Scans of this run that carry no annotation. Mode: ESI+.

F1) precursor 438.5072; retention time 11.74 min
peak_mz = [90.9772, 242.2876, 438.5064]
rel_int = [3, 3, 100]

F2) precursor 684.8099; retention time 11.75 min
peak_mz = [87.0447, 117.0902, 158.9620, 200.1227, 203.1280, 226.9547, 261.1750, 319.2145, 394.2417, 417.2514, 423.2667, 452.2829, 475.3007, 591.3667, 670.7936, 671.1229, 671.4578]
rel_int = [100, 25, 26, 32, 35, 48, 20, 20, 15, 27, 16, 18, 31, 18, 49, 35, 40]

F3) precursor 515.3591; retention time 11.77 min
peak_mz = [158.9649, 226.9526, 243.9412, 469.3172, 512.3638, 513.3296, 513.3762, 513.4099, 515.3588]
rel_int = [8, 4, 5, 7, 5, 4, 5, 5, 100]

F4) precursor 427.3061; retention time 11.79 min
peak_mz = [90.9767, 158.9650, 226.9520, 384.3659, 425.2903, 427.3061]
rel_int = [25, 32, 13, 7, 5, 100]

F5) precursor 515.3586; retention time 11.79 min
peak_mz = [90.9775, 142.9369, 158.9653, 226.9512, 513.3438, 513.4082, 515.3564]
rel_int = [7, 4, 8, 7, 7, 4, 100]

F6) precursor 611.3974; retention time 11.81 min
peak_mz = [87.0430, 115.0865, 158.9629, 200.9548, 216.9235, 283.2649, 309.2788, 333.2895, 351.3090, 609.4060, 609.5186, 611.4018]
rel_int = [5, 7, 8, 8, 7, 10, 10, 6, 5, 6, 6, 100]

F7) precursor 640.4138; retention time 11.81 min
peak_mz = [87.0433, 89.0620, 164.9267, 200.9572, 226.9522, 283.2701, 310.3109, 311.2960, 617.4084, 638.1082, 640.4120]
rel_int = [8, 6, 7, 5, 6, 5, 8, 5, 5, 10, 100]

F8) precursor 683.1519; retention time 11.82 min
peak_mz = [87.0454, 117.0919, 175.1337, 200.1197, 203.1314, 215.1445, 226.9508, 261.1739, 273.1923, 309.2798, 351.2221, 380.2499, 389.2540, 409.2747, 429.2923, 438.2990, 447.2945, 467.3124, 467.8163, 505.3317, 563.3840, 621.4193, 670.7956, 671.1203, 679.4683, 680.4614]
rel_int = [100, 50, 35, 30, 64, 22, 67, 22, 22, 31, 22, 22, 26, 49, 24, 31, 42, 44, 30, 25, 39, 25, 61, 32, 41, 24]

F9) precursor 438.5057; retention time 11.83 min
peak_mz = [214.2543, 436.2250, 438.5063]
rel_int = [2, 2, 100]

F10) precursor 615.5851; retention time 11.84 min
peak_mz = [87.0425, 158.9647, 226.9478, 582.3818, 602.4583, 603.4692, 604.4800, 612.4147, 612.7434, 612.8864, 613.0747, 613.4326, 615.5844]
rel_int = [3, 5, 2, 2, 3, 2, 11, 7, 2, 3, 2, 26, 100]

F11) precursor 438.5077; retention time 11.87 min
peak_mz = [421.2034, 436.2214, 438.5064]
rel_int = [2, 2, 100]

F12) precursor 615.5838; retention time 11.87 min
peak_mz = [87.0441, 90.9754, 115.0874, 158.9638, 226.9518, 573.3680, 594.4043, 597.3960, 602.4615, 604.4758, 605.4712, 612.3459, 612.4026, 612.7473, 612.8966, 613.0678, 613.3457, 613.4315, 615.5830]
rel_int = [3, 2, 1, 3, 3, 2, 1, 1, 2, 6, 1, 2, 5, 2, 3, 1, 3, 22, 100]

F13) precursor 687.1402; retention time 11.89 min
peak_mz = [81.0326, 87.0452, 117.0913, 175.1359, 200.1258, 226.9519, 371.2434, 380.2566, 380.7589, 389.2462, 409.2714, 409.7719, 438.2831, 438.7908, 447.3006, 467.3113, 467.8106, 496.3364, 496.8373, 505.3419, 554.3779, 563.3864, 621.4219, 671.1284, 679.4683, 683.9541, 685.4469, 687.1410]
rel_int = [1, 4, 2, 3, 2, 3, 2, 2, 1, 2, 4, 2, 3, 1, 2, 3, 2, 2, 3, 3, 1, 2, 3, 3, 3, 2, 5, 100]

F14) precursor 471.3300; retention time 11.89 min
peak_mz = [469.3160, 471.3322]
rel_int = [5, 100]

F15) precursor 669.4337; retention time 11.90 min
peak_mz = [87.0448, 90.9757, 158.9652, 226.9520, 352.8403, 646.4386, 646.9340, 666.7715, 667.1085, 667.4524, 667.7897, 669.4333]
rel_int = [10, 14, 33, 78, 4, 10, 9, 22, 23, 35, 16, 100]

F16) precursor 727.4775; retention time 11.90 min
peak_mz = [87.0446, 89.0619, 90.9771, 157.1257, 158.9649, 203.1306, 216.9199, 218.9192, 226.9501, 320.8600, 685.4376, 686.4326, 698.4567, 705.8045, 706.4746, 724.8130, 725.1533, 725.4840, 727.4767]
rel_int = [11, 5, 5, 6, 15, 6, 8, 5, 23, 5, 8, 6, 5, 6, 5, 23, 23, 19, 100]

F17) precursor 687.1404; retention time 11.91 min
peak_mz = [87.0426, 117.0921, 175.1336, 226.9521, 233.1784, 273.1914, 380.2523, 380.7518, 389.2576, 409.2679, 409.7772, 438.2899, 447.2937, 448.3020, 467.3117, 467.8127, 505.3355, 525.3522, 525.8594, 554.3757, 563.3813, 621.4216, 622.4191, 679.4603, 680.4641, 684.4572, 685.4481, 687.1403]
rel_int = [1, 2, 2, 2, 1, 1, 2, 1, 3, 2, 2, 3, 3, 1, 3, 1, 3, 2, 1, 1, 2, 3, 1, 4, 1, 2, 5, 100]

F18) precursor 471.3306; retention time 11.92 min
peak_mz = [132.9868, 469.3124, 471.3316]
rel_int = [4, 4, 100]

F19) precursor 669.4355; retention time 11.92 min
peak_mz = [87.0424, 90.9760, 158.9641, 203.1293, 226.9526, 294.9353, 362.9280, 646.4356, 666.7781, 667.1163, 667.4478, 667.7849, 669.4306]
rel_int = [6, 18, 39, 5, 79, 4, 6, 7, 19, 21, 24, 10, 100]

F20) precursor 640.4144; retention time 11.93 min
peak_mz = [87.0448, 158.9644, 226.9531, 283.2658, 310.3084, 327.3374, 640.4128]
rel_int = [8, 4, 8, 5, 6, 6, 100]

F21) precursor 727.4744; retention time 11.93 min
peak_mz = [87.0447, 90.9771, 158.9634, 203.1285, 216.9258, 218.9194, 226.9528, 705.4727, 705.8123, 706.1337, 706.4782, 724.8156, 725.1537, 725.4850, 725.8215, 727.4728]
rel_int = [10, 7, 7, 6, 6, 6, 23, 14, 7, 14, 6, 20, 32, 11, 10, 100]

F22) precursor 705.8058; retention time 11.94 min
peak_mz = [87.0453, 90.9771, 117.0908, 145.0846, 158.9632, 200.1212, 203.1235, 226.9527, 227.9579, 229.1423, 261.1709, 394.2449, 417.2463, 650.4325, 669.4308, 669.9355, 670.4458, 681.9743, 686.1149, 686.8077, 687.1428, 687.4780, 687.8069, 690.1302, 690.4673, 702.4893, 703.4690, 705.8068]
rel_int = [7, 4, 4, 2, 12, 3, 3, 30, 3, 4, 3, 3, 2, 2, 4, 3, 3, 2, 6, 15, 13, 10, 2, 5, 5, 3, 3, 100]

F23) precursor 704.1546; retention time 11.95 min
peak_mz = [87.0435, 90.9761, 117.0899, 158.9647, 200.1225, 203.1305, 226.9517, 261.1733, 294.9428, 362.9279, 669.4366, 686.8173, 687.1398, 687.4784, 690.1400, 690.4698, 701.3954, 701.4833, 702.4915]
rel_int = [22, 13, 5, 29, 12, 11, 100, 14, 14, 10, 6, 8, 9, 6, 7, 9, 8, 33, 9]

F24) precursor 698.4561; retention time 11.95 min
peak_mz = [87.0448, 90.9758, 158.9653, 200.9571, 226.9519, 309.2784, 311.2945, 362.9255, 695.7957, 696.1301, 696.4681, 696.7941, 698.4553]
rel_int = [16, 8, 35, 5, 81, 6, 5, 7, 5, 10, 12, 7, 100]

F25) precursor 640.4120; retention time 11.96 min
peak_mz = [87.0433, 90.9792, 158.9640, 200.9562, 216.9264, 226.9505, 283.2651, 310.3126, 311.2928, 640.4153]
rel_int = [10, 4, 7, 4, 7, 5, 5, 7, 6, 100]

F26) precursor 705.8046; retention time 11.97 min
peak_mz = [81.0308, 87.0444, 158.9646, 200.1237, 203.1304, 226.9507, 229.1416, 287.1852, 294.9407, 341.2015, 362.9296, 419.7782, 669.4456, 686.8081, 687.1406, 687.4814, 687.8136, 690.1438, 690.4731, 691.1323, 703.4638, 705.8041]
rel_int = [2, 13, 7, 3, 8, 18, 2, 2, 2, 3, 4, 2, 2, 7, 7, 3, 3, 4, 4, 2, 3, 100]

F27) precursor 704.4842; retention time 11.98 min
peak_mz = [87.0453, 139.0742, 157.1214, 158.9658, 200.1217, 203.1288, 226.9509, 227.9546, 261.1668, 294.9422, 319.2105, 362.9294, 417.2521, 423.2664, 669.4219, 686.8088, 687.1548, 687.4660, 690.1324, 690.4694, 690.7892, 691.1486, 701.3850, 701.4881, 702.4883]
rel_int = [54, 9, 9, 45, 10, 33, 100, 9, 11, 15, 9, 16, 14, 10, 9, 17, 10, 9, 8, 21, 18, 10, 9, 43, 13]

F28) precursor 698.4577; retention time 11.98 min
peak_mz = [87.0436, 90.9768, 117.0920, 157.1232, 158.9650, 175.1350, 203.1303, 226.9520, 309.2784, 362.9310, 675.4453, 695.4678, 696.1312, 698.4556]
rel_int = [11, 4, 5, 4, 29, 7, 5, 41, 4, 4, 4, 8, 7, 100]

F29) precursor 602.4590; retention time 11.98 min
peak_mz = [90.9751, 158.9646, 173.0831, 204.1028, 205.1085, 226.9537, 323.1519, 348.1588, 362.1723, 363.1791, 392.2218, 404.2209, 446.2745, 447.2808, 516.3550, 599.4103, 600.4092, 602.4614]
rel_int = [7, 8, 4, 8, 4, 9, 10, 5, 3, 4, 3, 6, 5, 4, 6, 6, 4, 100]

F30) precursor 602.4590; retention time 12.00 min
peak_mz = [90.9774, 133.0842, 158.9647, 188.1068, 204.1043, 226.9539, 404.2248, 502.3343, 516.3481, 572.4209, 599.3557, 599.4051, 600.4180, 602.4611]
rel_int = [14, 6, 33, 6, 20, 26, 5, 6, 7, 6, 7, 15, 6, 100]

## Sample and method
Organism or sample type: Mus musculus
Acquired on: maXis
Study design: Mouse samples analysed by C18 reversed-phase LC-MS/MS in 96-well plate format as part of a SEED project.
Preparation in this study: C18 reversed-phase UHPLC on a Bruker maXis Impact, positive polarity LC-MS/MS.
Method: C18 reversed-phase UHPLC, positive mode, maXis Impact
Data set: SEED - select analysis files
MassIVE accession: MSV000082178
